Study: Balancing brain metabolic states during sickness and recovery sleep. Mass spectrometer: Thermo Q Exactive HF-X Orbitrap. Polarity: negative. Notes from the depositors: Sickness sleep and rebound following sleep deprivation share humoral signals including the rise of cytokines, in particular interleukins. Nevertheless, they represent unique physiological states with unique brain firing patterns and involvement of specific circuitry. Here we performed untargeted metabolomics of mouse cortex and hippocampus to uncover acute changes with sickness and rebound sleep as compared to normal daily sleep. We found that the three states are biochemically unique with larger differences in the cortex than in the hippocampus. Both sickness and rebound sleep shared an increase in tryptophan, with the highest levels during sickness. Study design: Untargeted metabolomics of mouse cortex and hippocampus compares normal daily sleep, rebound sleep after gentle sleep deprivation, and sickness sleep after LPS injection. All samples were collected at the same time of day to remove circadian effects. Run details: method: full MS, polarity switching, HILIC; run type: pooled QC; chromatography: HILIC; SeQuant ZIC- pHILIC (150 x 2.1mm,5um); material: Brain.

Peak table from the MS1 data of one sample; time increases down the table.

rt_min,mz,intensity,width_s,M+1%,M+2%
10.02,179.0600,5.6e5,8,-,-
10.02,225.0615,3.1e5,11,-,-
10.04,157.1233,4.5e6,6,-,-
10.04,322.0444,4.0e6,8,13,-
10.04,93.0345,3.9e6,6,-,-
10.04,158.9253,3.7e6,9,-,-
10.04,87.0087,1.9e6,6,-,-
10.04,488.8773,1.5e6,9,-,-
10.04,333.0592,1.2e6,9,-,-
10.04,326.9886,8.9e5,13,-,-
10.04,80.9632,5.6e5,10,-,-
10.04,298.8584,4.1e5,12,-,-
10.04,73.2317,3.2e5,10,-,-
10.06,161.0454,4.5e6,9,7,-
10.06,156.9460,3.8e6,12,-,-
10.06,277.0329,3.7e6,9,6,-
10.06,125.0243,1.4e6,8,-,-
10.06,610.8002,1.2e6,11,-,-
10.06,96.9669,1.0e6,7,-,-
10.06,420.0215,8.2e5,8,-,-
10.06,586.8546,5.9e5,8,-,-
10.06,96.9725,5.4e5,11,-,-
10.06,99.0086,5.3e5,7,-,-
10.06,113.0243,4.8e5,17,-,-
10.06,397.8897,3.3e5,10,-,-
10.08,161.0455,4.1e6,9,8,-
10.08,96.9614,1.3e6,8,-,-
10.08,398.8860,1.3e6,9,-,-
10.08,316.8688,1.2e6,12,-,-
10.08,141.0193,6.4e5,9,-,-
10.08,194.9236,5.7e5,13,-,-
10.08,202.9322,4.9e5,9,-,-
10.08,96.9866,3.5e5,11,-,-
10.10,174.0407,3.9e6,13,-,-
10.10,216.9283,1.7e6,27,-,-
10.10,370.9104,6.1e5,17,-,-
10.10,285.0188,5.1e5,8,-,-
10.10,135.9450,4.8e5,19,-,-
10.10,179.0621,4.4e5,10,-,-
10.10,436.8277,3.4e5,16,-,-
10.10,496.8631,2.9e5,10,-,-
10.12,101.0607,3.8e6,12,-,-
10.12,272.9336,1.9e6,29,-,-
10.12,133.0257,8.5e5,4,-,-
10.12,412.8822,7.2e5,18,-,-
10.12,179.0524,5.3e5,4,-,-
10.12,266.9676,3.4e5,7,-,-
10.12,169.0870,3.4e5,84,-,-
10.12,435.1193,3.0e5,9,-,-
10.14,138.0195,3.5e6,8,-,-
10.14,334.8796,2.2e6,24,7,-
10.14,314.9053,1.1e6,21,-,-
10.14,308.0574,7.3e5,29,-,-
10.14,71.0138,5.4e5,4,-,-
10.14,198.9178,3.0e5,10,-,-
10.15,93.0345,4.1e6,4,-,-
10.15,133.0102,1.3e6,8,-,-
10.15,95.9801,4.7e5,30,-,-
10.15,454.9761,3.4e5,8,-,-
10.17,133.0012,2.3e6,3,5,-
10.17,356.9993,2.2e6,9,10,-
10.17,394.8560,6.3e5,26,-,-
10.17,72.9930,5.2e5,6,-,-
10.17,237.9805,4.1e5,8,-,-
10.17,478.9218,3.6e5,7,-,-
10.19,275.0216,4.2e6,7,8,-
10.19,133.0114,3.1e6,6,-,-
10.19,143.1076,3.1e6,13,-,-
10.19,133.0263,2.7e6,7,5,8
10.19,230.9910,2.2e6,10,-,-
10.19,133.0012,2.1e6,9,6,-
10.19,73.0294,2.1e6,16,-,-
10.19,238.9769,1.8e6,8,-,-
10.19,274.0252,9.2e5,7,-,-
10.19,133.0185,7.3e5,11,-,-
10.19,132.9863,5.0e5,8,-,-
10.19,133.0043,4.5e5,8,-,-
10.19,261.0380,4.5e5,8,-,-
10.19,290.9813,3.9e5,6,-,-
10.19,434.9862,3.3e5,7,-,-
10.19,279.5664,3.1e5,9,-,-
10.21,89.0244,3.5e6,10,5,-
10.21,560.1405,1.4e6,8,16,-
10.21,231.1349,9.2e5,8,-,-
10.21,71.0138,7.9e5,9,-,-
10.21,133.4620,3.4e5,8,-,-
10.21,135.0451,3.4e5,55,-,-
10.21,132.5685,3.3e5,10,-,-
10.21,308.9920,3.0e5,8,-,-
10.23,121.0294,4.2e6,34,-,-
10.25,101.0607,4.2e6,6,-,-
10.25,93.0345,4.0e6,68,-,-
10.25,138.0195,3.7e6,7,-,-
10.25,199.1703,9.4e5,54,-,-
10.27,221.0601,1.8e6,8,7,-
10.27,266.0882,3.8e5,9,-,-
10.27,565.0121,3.3e5,7,-,-
10.29,133.0261,7.2e5,6,-,-
10.30,129.0920,2.4e6,45,-,-
10.32,254.9133,2.6e6,17,-,-
